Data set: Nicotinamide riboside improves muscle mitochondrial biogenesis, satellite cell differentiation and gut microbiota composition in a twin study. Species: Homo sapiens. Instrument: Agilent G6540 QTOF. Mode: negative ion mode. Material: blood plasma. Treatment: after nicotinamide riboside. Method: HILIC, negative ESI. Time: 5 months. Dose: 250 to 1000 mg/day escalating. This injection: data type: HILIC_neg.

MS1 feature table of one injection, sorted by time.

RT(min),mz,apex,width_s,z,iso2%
1.52,757.005,1.0e3,23,-,-
1.52,332.998,9.9e2,11,-,-
1.52,474.998,9.3e2,13,-,-
1.52,570.998,9.3e2,11,-,-
1.52,620.999,9.3e2,26,-,-
1.52,480.992,8.8e2,6,-,-
1.52,330.998,8.4e2,8,-,-
1.53,482.998,1.3e3,28,-,-
1.53,554.996,1.1e3,9,-,-
1.53,729.004,1.0e3,31,-,-
1.53,695.006,9.8e2,10,-,-
1.53,455.003,9.8e2,6,-,-
1.53,777.004,9.5e2,48,-,-
1.53,340.996,9.0e2,5,-,-
1.53,701.004,9.0e2,28,1,-
1.53,292.986,8.6e2,8,-,-
1.53,224.764,8.5e2,4,-,-
1.54,554.999,1.2e3,32,-,-
1.54,486.995,1.2e3,5,-,-
1.54,452.992,1.2e3,6,-,-
1.54,534.998,1.1e3,26,-,-
1.54,524.996,1.1e3,28,-,-
1.54,296.998,9.9e2,4,-,-
1.54,619.003,9.6e2,23,-,-
1.54,246.983,8.7e2,6,-,-
1.54,843.004,8.4e2,21,-,-
1.55,458.994,1.2e3,16,-,-
1.55,600.997,1.0e3,18,-,-
1.55,446.997,9.7e2,23,-,-
1.55,743.006,9.3e2,31,-,-
1.56,348.996,9.2e2,11,-,-
1.56,256.995,8.8e2,7,-,-
1.56,722.997,8.7e2,10,-,-
1.56,647.009,8.5e2,4,-,-
1.56,709.009,8.3e2,13,-,-
1.57,424.992,1.2e3,15,-,-
1.57,520.993,1.1e3,28,-,-
1.57,334.990,9.5e2,9,-,-
1.58,438.997,1.2e3,16,-,-
1.58,314.991,1.1e3,40,-,-
1.58,338.997,1.0e3,16,-,-
1.58,380.994,1.0e3,7,-,-
1.58,236.979,9.7e2,28,-,-
1.59,451.001,9.9e2,4,-,-
1.59,312.994,9.3e2,16,-,-
1.60,452.997,1.2e3,4,-,-
1.60,498.996,1.2e3,11,-,-
1.60,797.018,9.2e2,12,-,-
1.60,738.997,8.4e2,9,-,-
1.60,405.001,8.2e2,3,-,-
1.61,341.002,1.1e3,4,-,-
1.61,514.993,1.0e3,9,-,-
1.61,695.006,9.2e2,4,-,-
1.61,687.002,9.0e2,37,-,-
1.61,635.007,8.7e2,4,-,-
1.62,569.000,1.1e3,23,-,-
1.62,406.998,1.0e3,7,-,-
1.62,649.004,8.7e2,7,-,-
1.63,576.996,1.0e3,17,-,-
1.63,859.013,9.8e2,5,-,-
1.63,727.003,9.6e2,33,-,-
1.63,250.995,9.6e2,7,-,-
1.63,398.993,9.4e2,7,-,-
1.63,348.992,8.4e2,13,-,-
1.64,511.000,1.1e3,31,-,-
1.64,508.993,1.1e3,19,-,-
1.64,595.001,9.8e2,23,-,-
1.65,669.004,9.7e2,48,-,-
1.65,574.999,9.2e2,24,-,-
1.66,567.000,1.1e3,28,-,-
1.66,487.002,1.1e3,5,-,-
1.66,515.001,1.0e3,27,-,-
1.66,616.997,9.8e2,24,-,-
1.66,659.001,9.1e2,10,-,-
1.66,304.987,9.0e2,4,-,-
1.66,410.995,8.6e2,39,-,-
1.66,801.003,8.6e2,14,-,-
1.67,284.999,1.1e3,6,-,-
1.67,562.999,1.0e3,16,-,-
1.67,685.003,1.0e3,27,-,-
1.67,418.989,9.9e2,8,-,-
1.67,478.995,8.7e2,12,-,-
1.67,256.987,8.4e2,9,-,-
1.68,368.987,1.1e3,13,-,-
1.68,471.000,1.1e3,9,-,-
1.68,378.999,9.6e2,5,-,-
1.68,517.002,9.4e2,9,-,-
1.68,458.998,9.0e2,6,-,-
1.68,807.003,8.5e2,18,-,-
1.68,823.015,8.1e2,8,-,-
1.69,376.993,1.1e3,4,-,-
1.69,456.992,9.1e2,5,-,-
1.69,1093.016,8.7e2,6,-,-
1.70,650.999,1.0e3,17,-,-
1.70,609.000,1.0e3,13,-,-
1.70,611.004,9.4e2,6,-,-
1.70,353.000,8.9e2,5,-,-
1.70,483.002,8.8e2,7,-,-
1.70,781.004,8.7e2,20,-,-
1.71,332.999,1.3e3,10,-,-
